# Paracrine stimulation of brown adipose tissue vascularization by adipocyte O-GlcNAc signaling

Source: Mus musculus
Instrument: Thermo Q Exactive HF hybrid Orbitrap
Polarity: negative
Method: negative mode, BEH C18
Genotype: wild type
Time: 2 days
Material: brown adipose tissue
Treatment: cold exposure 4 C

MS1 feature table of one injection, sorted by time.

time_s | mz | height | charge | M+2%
84 | 174.9561 | 3.5e5 | - | -
86 | 151.0262 | 8.3e4 | - | -
86 | 158.9786 | 4.6e4 | - | -
87 | 135.0313 | 3.5e4 | - | -
88 | 187.1088 | 5.8e4 | 1 | -
88 | 133.1063 | 8.1e4 | - | -
89 | 116.0717 | 1.2e5 | - | -
89 | 133.0143 | 1.1e5 | - | -
89 | 145.0507 | 1.7e4 | - | -
89 | 228.0513 | 1.4e4 | - | -
90 | 75.0087 | 2.9e5 | - | -
90 | 101.0244 | 1.0e5 | - | -
91 | 129.9759 | 1.3e4 | - | -
91 | 88.9880 | 1.2e5 | - | -
91 | 133.1063 | 7.1e4 | - | -
92 | 145.0507 | 1.6e4 | - | -
93 | 119.0363 | 2.4e4 | - | -
93 | 96.9696 | 8.5e4 | - | -
93 | 227.0672 | 2.7e4 | - | -
94 | 112.9857 | 8.4e4 | - | -
94 | 292.1399 | 1.6e4 | - | -
95 | 88.0404 | 4.1e4 | - | -
95 | 75.0087 | 3.4e5 | - | -
95 | 146.9661 | 1.5e5 | - | -
95 | 122.0248 | 1.1e5 | - | -
95 | 161.0457 | 8.5e4 | - | -
95 | 105.0193 | 5.5e4 | - | -
95 | 135.0313 | 3.4e4 | - | -
96 | 158.9787 | 1.5e5 | - | -
96 | 133.0143 | 7.5e4 | - | -
96 | 145.0507 | 1.5e4 | - | -
98 | 122.0248 | 1.0e5 | - | -
99 | 87.0087 | 3.4e4 | - | -
100 | 130.0874 | 3.3e5 | - | -
100 | 133.1063 | 5.7e4 | - | -
100 | 145.0507 | 1.6e4 | - | -
101 | 158.9786 | 2.1e5 | - | -
102 | 122.0248 | 1.1e5 | - | -
102 | 290.9478 | 1.4e4 | - | -
102 | 75.0087 | 3.3e5 | - | -
102 | 116.0717 | 1.2e5 | - | -
102 | 101.0244 | 1.0e5 | - | -
102 | 99.9258 | 1.9e4 | - | -
103 | 267.0639 | 1.8e4 | - | -
104 | 130.0874 | 3.0e5 | - | -
105 | 158.9786 | 2.2e5 | 1 | 14
105 | 112.9857 | 8.0e4 | 1 | 13
105 | 96.9696 | 7.0e4 | - | -
105 | 159.9794 | 2.9e4 | - | -
106 | 335.0608 | 5.2e4 | - | -
106 | 365.0502 | 4.0e4 | - | -
106 | 351.0348 | 1.8e4 | - | -
107 | 88.9880 | 1.3e5 | - | -
107 | 619.1083 | 1.6e4 | 1 | -
108 | 303.0500 | 8.1e4 | 1 | 34
108 | 135.0314 | 6.8e4 | 1 | -
108 | 357.0687 | 2.2e4 | 1 | -
108 | 603.1292 | 1.6e4 | 1 | -
108 | 158.9786 | 2.2e5 | - | -
108 | 535.1535 | 1.1e5 | 1 | 6
108 | 268.0706 | 5.8e4 | 1 | 8
108 | 557.1367 | 2.7e4 | - | -
108 | 352.0510 | 2.7e4 | - | -
109 | 161.0457 | 8.9e4 | - | -
109 | 397.0313 | 4.4e4 | - | -
109 | 381.0537 | 3.9e4 | 1 | 17
109 | 101.0244 | 9.6e4 | - | -
109 | 96.9696 | 7.1e4 | - | -
109 | 267.0657 | 2.7e4 | - | -
110 | 88.9880 | 1.2e5 | - | -
111 | 103.0401 | 1.2e5 | - | -
111 | 87.0087 | 3.6e4 | - | -
112 | 130.9837 | 5.1e4 | - | -
113 | 116.0717 | 1.0e5 | - | -
113 | 112.9857 | 7.5e4 | 1 | -
114 | 190.0544 | 3.1e5 | - | -
114 | 158.9786 | 2.0e5 | - | -
115 | 112.9857 | 8.1e4 | - | -
116 | 282.0841 | 2.0e4 | - | -
117 | 126.9051 | 1.7e5 | - | -
118 | 586.0961 | 6.1e4 | 1 | 5
119 | 112.9857 | 8.1e4 | - | -
120 | 122.0248 | 1.1e5 | - | -
120 | 158.9786 | 1.8e5 | - | -
120 | 101.0244 | 9.8e4 | - | -
120 | 306.9254 | 1.5e4 | - | -
121 | 88.9880 | 1.1e5 | - | -
121 | 131.0714 | 1.0e5 | - | -
121 | 78.9590 | 1.5e4 | - | -
122 | 161.0457 | 8.1e4 | - | -
122 | 145.0507 | 1.7e4 | - | -
123 | 122.0248 | 1.0e5 | - | -
123 | 174.9562 | 3.5e5 | - | -
124 | 126.9051 | 2.4e5 | - | -
124 | 75.0087 | 2.7e5 | - | -
125 | 304.9138 | 1.7e4 | - | -
126 | 112.9857 | 8.0e4 | - | -
126 | 75.0087 | 2.5e5 | - | -
126 | 129.9759 | 2.5e4 | - | -
127 | 99.9258 | 2.4e4 | - | -
127 | 101.0244 | 9.9e4 | - | -
127 | 96.9696 | 5.7e4 | - | -
128 | 75.0087 | 3.1e5 | - | -
128 | 103.0401 | 1.1e5 | - | -
128 | 88.9880 | 9.9e4 | - | -
131 | 158.9786 | 1.6e5 | - | -
131 | 96.9696 | 5.3e4 | - | -
132 | 535.0837 | 1.7e4 | 2 | -
132 | 158.9786 | 1.6e5 | - | -
132 | 190.0544 | 1.4e5 | - | -
133 | 161.0457 | 8.5e4 | - | -
133 | 88.9880 | 6.6e4 | - | -
133 | 288.9362 | 2.5e4 | - | -
134 | 146.9614 | 4.7e4 | 1 | -
134 | 191.9463 | 2.8e4 | - | -
134 | 75.0087 | 2.2e5 | - | -
136 | 156.0668 | 1.5e4 | - | -
137 | 325.1074 | 3.2e4 | 1 | -
137 | 190.0544 | 2.7e5 | - | -
138 | 330.5749 | 3.2e4 | 2 | -
138 | 684.1434 | 2.7e4 | 1 | -
138 | 700.1063 | 1.9e4 | 1 | -
139 | 684.1283 | 1.3e4 | 1 | -
139 | 101.0244 | 9.7e4 | - | -
139 | 116.0717 | 9.3e4 | - | -
139 | 251.1035 | 2.3e4 | 1 | -
139 | 147.0453 | 1.3e5 | - | -
139 | 172.0986 | 1.3e5 | - | -
139 | 309.1124 | 5.3e4 | 1 | -
140 | 158.9787 | 1.4e5 | - | -
140 | 103.0401 | 1.1e5 | - | -
140 | 164.0671 | 2.0e4 | - | -
140 | 226.0212 | 1.4e4 | - | -
141 | 320.0734 | 2.3e4 | - | -
141 | 164.0664 | 1.5e4 | - | -
141 | 257.0777 | 1.4e4 | - | -
141 | 389.0883 | 2.9e4 | - | -
142 | 237.0913 | 2.1e5 | 1 | 4
142 | 145.0507 | 1.8e4 | - | -
142 | 163.9295 | 1.6e4 | - | -
143 | 147.0453 | 2.5e5 | - | -
143 | 161.0457 | 9.3e4 | - | -
143 | 164.2150 | 1.5e4 | - | -
144 | 278.0518 | 4.6e4 | - | -
144 | 173.0971 | 2.4e4 | - | -
144 | 126.9051 | 1.4e5 | - | -
144 | 122.0248 | 1.3e5 | - | -
144 | 163.9298 | 2.2e4 | - | -
144 | 227.1400 | 1.9e4 | - | -
144 | 287.0820 | 1.8e4 | - | -
144 | 173.1054 | 2.6e4 | - | -
146 | 103.0401 | 1.2e5 | - | -
146 | 188.9863 | 7.8e4 | 1 | -
146 | 219.0145 | 4.7e4 | - | -
146 | 249.0490 | 4.5e4 | 1 | -
146 | 151.0263 | 4.2e4 | - | -
146 | 87.0087 | 3.9e4 | - | -
146 | 346.0557 | 3.9e4 | - | -
146 | 115.0037 | 3.1e4 | - | -
146 | 172.0986 | 3.5e5 | - | -
146 | 156.0755 | 1.1e5 | - | -
146 | 158.0824 | 1.1e5 | 1 | -
146 | 130.9923 | 1.1e5 | - | -
146 | 191.0197 | 6.9e4 | - | -
146 | 241.0891 | 2.3e4 | - | -
146 | 406.1553 | 1.8e4 | - | -
146 | 267.1459 | 1.6e4 | - | -
146 | 258.0791 | 1.5e4 | - | -
146 | 174.0988 | 1.4e4 | - | -
146 | 422.1331 | 1.4e4 | - | -
147 | 101.0244 | 1.0e5 | - | -
147 | 112.9857 | 9.1e4 | - | -
147 | 133.0144 | 7.5e4 | 1 | -
147 | 294.0293 | 7.3e4 | 1 | -
147 | 232.0589 | 5.8e4 | 1 | -
147 | 252.0545 | 3.2e4 | - | -
147 | 303.0596 | 2.9e4 | - | -
147 | 397.1253 | 2.6e4 | 1 | -
147 | 413.1029 | 1.5e4 | - | -
148 | 75.0087 | 1.6e5 | - | -
148 | 124.0405 | 6.9e4 | - | -
148 | 133.1063 | 3.4e4 | - | -
148 | 179.0561 | 1.6e4 | - | -
148 | 362.0170 | 1.4e4 | - | -
149 | 134.0473 | 2.7e4 | - | -
149 | 145.0507 | 1.7e4 | - | -
149 | 446.1098 | 4.2e4 | 1 | -
150 | 451.1015 | 1.5e4 | - | -
150 | 368.0458 | 1.6e4 | - | -
151 | 126.9051 | 9.7e4 | - | -
151 | 269.0300 | 1.6e4 | - | -
152 | 145.0507 | 1.7e4 | - | -
153 | 75.0087 | 1.4e5 | - | -
153 | 146.9614 | 4.9e4 | - | -
153 | 341.0846 | 6.0e4 | 1 | 10
154 | 158.9787 | 1.4e5 | - | -
154 | 88.0404 | 3.2e4 | - | -
154 | 112.9857 | 9.0e4 | - | -
154 | 221.0930 | 1.5e4 | - | -
155 | 173.1019 | 8.6e4 | - | -
156 | 281.1075 | 9.9e4 | 1 | 5
157 | 263.0969 | 1.1e5 | 1 | -
157 | 357.0891 | 3.2e5 | 1 | 5
157 | 145.0507 | 1.7e4 | - | -
158 | 443.1258 | 1.3e4 | - | -
158 | 158.9786 | 1.4e5 | - | -
158 | 146.9614 | 5.3e4 | - | -
158 | 220.0648 | 2.6e4 | - | -
159 | 112.9857 | 9.4e4 | - | -
159 | 188.0929 | 2.0e4 | - | -
160 | 251.0970 | 1.4e4 | - | -
161 | 158.9787 | 1.5e5 | - | -
161 | 302.1178 | 2.2e4 | - | -
162 | 129.9759 | 2.9e4 | - | -
162 | 99.9258 | 2.4e4 | - | -
162 | 158.9786 | 1.5e5 | - | -
163 | 116.0717 | 8.5e4 | - | -
163 | 179.0562 | 1.6e4 | - | -
163 | 241.0829 | 1.7e5 | 1 | 2
163 | 287.0882 | 1.1e5 | 1 | -
163 | 277.0594 | 7.0e4 | 1 | 33
163 | 304.0785 | 6.8e4 | 1 | -
163 | 87.0087 | 3.5e4 | - | -
164 | 991.2137 | 6.0e4 | 1 | 16
164 | 158.0824 | 4.6e4 | 1 | -
165 | 172.9914 | 3.6e5 | 1 | 5
165 | 182.0459 | 3.0e5 | - | -
165 | 145.9418 | 2.0e4 | - | -
166 | 112.9857 | 1.0e5 | - | -
166 | 187.0976 | 8.5e4 | 1 | -
166 | 87.0087 | 3.2e4 | - | -
166 | 312.0757 | 2.2e4 | 1 | -
166 | 257.9688 | 2.2e4 | - | -
166 | 235.1087 | 1.4e4 | - | -
167 | 432.1032 | 2.7e4 | 1 | -
167 | 178.0510 | 9.1e4 | - | -
167 | 138.0561 | 7.4e4 | 1 | -
167 | 129.0558 | 6.4e4 | - | -
168 | 328.0451 | 2.2e4 | - | -
168 | 469.2777 | 2.1e4 | 1 | -
169 | 145.0507 | 1.7e4 | - | -
169 | 175.9687 | 1.4e4 | - | -
169 | 304.9138 | 2.5e4 | - | -
169 | 288.9362 | 2.5e4 | - | -
169 | 296.0998 | 2.4e4 | - | -
169 | 536.1135 | 1.4e4 | - | -
169 | 102.9568 | 1.3e4 | - | -
170 | 158.9787 | 1.5e5 | - | -
170 | 124.0404 | 6.8e4 | - | -
171 | 164.0718 | 8.8e4 | - | -
171 | 191.9463 | 3.6e4 | - | -
171 | 87.0087 | 3.2e4 | - | -
171 | 172.9915 | 3.2e5 | - | -
171 | 326.1244 | 3.9e4 | 1 | -
171 | 145.0507 | 1.6e4 | - | -
172 | 335.1546 | 1.7e4 | - | -
172 | 236.0926 | 1.5e4 | - | -
172 | 134.0473 | 7.6e4 | 1 | -
172 | 180.0667 | 2.6e4 | - | -
172 | 93.0346 | 2.0e4 | - | -
172 | 242.9433 | 1.9e4 | - | -
172 | 480.1654 | 1.4e4 | 1 | -
173 | 137.0245 | 8.3e4 | - | -
174 | 312.0949 | 2.7e5 | 1 | -
174 | 302.0660 | 1.1e5 | 1 | 29
174 | 112.9857 | 1.1e5 | - | -
174 | 329.0850 | 8.6e4 | 1 | -
174 | 138.0561 | 5.6e4 | - | -
174 | 266.0892 | 2.9e4 | 1 | -
174 | 265.1191 | 2.7e4 | 1 | -
174 | 101.0244 | 9.9e4 | - | -
174 | 251.0784 | 2.4e4 | - | -
174 | 571.1314 | 2.2e4 | - | -
174 | 164.9274 | 2.0e4 | - | -
175 | 126.9051 | 8.0e4 | - | -
175 | 685.1366 | 1.8e4 | 2 | -
176 | 209.1173 | 3.2e5 | - | -
176 | 202.0180 | 3.1e4 | - | -
176 | 296.1138 | 1.9e4 | - | -
176 | 121.0814 | 1.5e4 | - | -
176 | 406.0593 | 1.4e4 | - | -
176 | 161.0457 | 9.6e4 | - | -
176 | 338.0718 | 6.5e4 | 1 | -
176 | 322.0942 | 2.9e4 | - | -
176 | 389.0884 | 1.5e4 | - | -
177 | 221.0930 | 2.4e5 | 1 | -
177 | 103.0401 | 1.0e5 | - | -
177 | 602.2792 | 2.6e4 | 1 | -
177 | 165.0558 | 2.4e4 | - | -
177 | 485.2096 | 2.0e4 | 1 | -
177 | 122.0248 | 1.4e5 | - | -
177 | 276.1011 | 1.1e5 | 1 | -
177 | 116.0717 | 9.5e4 | - | -
177 | 96.9696 | 7.2e4 | - | -
177 | 501.1870 | 4.0e4 | 1 | -
177 | 664.3044 | 3.7e4 | 1 | -
177 | 455.1907 | 3.5e4 | 1 | -
177 | 134.8948 | 2.8e4 | - | -
177 | 423.2432 | 1.8e4 | - | -
177 | 96.9601 | 1.7e4 | - | -
177 | 179.0562 | 1.6e4 | - | -
177 | 244.0758 | 1.4e4 | - | -
178 | 293.0913 | 1.7e5 | 1 | -
178 | 101.0244 | 9.8e4 | - | -
178 | 235.1086 | 4.9e4 | 1 | -
178 | 222.0262 | 4.4e4 | - | -
178 | 87.0087 | 3.8e4 | - | -
178 | 648.3270 | 3.1e4 | 1 | -
178 | 257.0487 | 2.1e4 | - | -
178 | 277.1176 | 1.9e4 | - | -
178 | 328.0727 | 1.9e4 | - | -
178 | 314.1720 | 1.7e4 | - | -
178 | 195.0510 | 1.4e4 | - | -
178 | 439.2170 | 1.8e5 | 1 | -
178 | 417.2351 | 1.6e5 | 1 | -
178 | 124.0074 | 1.3e5 | - | -
178 | 120.0757 | 8.0e4 | - | -
178 | 121.0820 | 6.7e4 | - | -
178 | 266.0723 | 6.6e4 | 1 | 30
178 | 146.0915 | 3.1e4 | - | -
178 | 164.1242 | 2.8e4 | - | -
178 | 207.9108 | 2.5e4 | - | -
178 | 308.0985 | 2.5e4 | 1 | -
178 | 173.0092 | 2.2e4 | - | -
178 | 472.2180 | 2.2e4 | - | -
178 | 110.9758 | 2.2e4 | - | -
178 | 438.2106 | 2.1e4 | - | -
178 | 264.0491 | 2.0e4 | - | -
178 | 244.0904 | 1.4e4 | - | -
178 | 208.3185 | 1.4e4 | - | -
178 | 304.1301 | 1.4e4 | - | -
179 | 103.0401 | 9.2e4 | - | -
179 | 191.0198 | 9.0e4 | 1 | -
179 | 231.0443 | 8.3e4 | 1 | -
179 | 133.0143 | 6.9e4 | - | -
179 | 116.9286 | 6.7e4 | - | -
179 | 301.1304 | 3.5e4 | - | -
179 | 100.9336 | 3.5e4 | - | -
179 | 643.2955 | 2.2e4 | 1 | -
179 | 203.0763 | 2.1e4 | - | -
179 | 355.2349 | 1.9e4 | - | -
179 | 180.0336 | 1.9e4 | - | -
179 | 151.0262 | 1.8e4 | - | -
179 | 416.2290 | 1.6e4 | - | -
179 | 160.9356 | 1.4e4 | - | -
179 | 355.1987 | 1.3e4 | - | -
180 | 434.1855 | 9.8e4 | 1 | -
180 | 374.0870 | 8.8e4 | 1 | -
180 | 412.2036 | 7.6e4 | 1 | -
180 | 208.9849 | 2.7e4 | - | -
180 | 212.1039 | 2.7e4 | - | -
180 | 659.2726 | 2.4e4 | 1 | -
180 | 316.1512 | 1.8e4 | - | -
180 | 206.1014 | 1.5e4 | - | -
180 | 496.1558 | 2.7e4 | 1 | -
180 | 246.0439 | 1.9e4 | - | -
180 | 450.1593 | 1.7e4 | - | -
180 | 159.0929 | 1.6e4 | - | -
180 | 474.2202 | 1.6e4 | - | -
180 | 654.2418 | 1.6e4 | 1 | -
181 | 271.0755 | 8.7e4 | 1 | 4
181 | 130.9923 | 7.6e4 | - | -
181 | 116.0506 | 7.0e4 | - | -
181 | 407.1724 | 2.9e4 | 1 | -
181 | 315.1672 | 1.5e4 | - | -
181 | 288.0599 | 9.0e4 | 1 | -
181 | 429.1542 | 6.3e4 | 1 | -
181 | 296.9797 | 4.6e4 | - | -
181 | 261.0409 | 3.9e4 | 1 | 28
181 | 204.0801 | 3.4e4 | - | -
181 | 142.0663 | 2.4e4 | - | -
181 | 491.1243 | 2.1e4 | - | -
181 | 145.0507 | 1.9e4 | - | -
181 | 445.1281 | 1.4e4 | - | -
182 | 320.0809 | 3.4e5 | 1 | 4
182 | 271.0697 | 8.7e4 | 1 | -
182 | 103.0401 | 8.7e4 | - | -
182 | 383.0765 | 6.0e4 | 1 | -
182 | 333.0404 | 5.9e4 | 1 | -
182 | 433.1725 | 2.9e4 | - | -
182 | 317.0628 | 2.7e4 | - | -
182 | 489.2310 | 2.6e4 | - | -
182 | 228.0334 | 1.7e4 | - | -
182 | 323.0414 | 1.4e4 | - | -
182 | 396.1267 | 1.9e4 | - | -
183 | 572.1152 | 4.1e4 | 1 | -
184 | 158.9786 | 1.3e5 | - | -
184 | 226.1196 | 1.7e4 | - | -
185 | 116.0717 | 8.2e4 | - | -
185 | 146.9614 | 5.5e4 | - | -
185 | 426.2356 | 4.2e4 | 1 | -
185 | 158.9786 | 1.4e5 | - | -
186 | 204.0665 | 8.7e4 | - | -
187 | 112.9857 | 1.2e5 | 1 | -
187 | 75.0087 | 1.0e5 | - | -
187 | 686.1445 | 4.8e4 | 1 | -
188 | 560.5913 | 5.5e4 | 2 | -
188 | 121.9441 | 1.7e4 | - | -
188 | 158.9787 | 1.5e5 | - | -
188 | 725.1195 | 2.1e4 | 1 | -
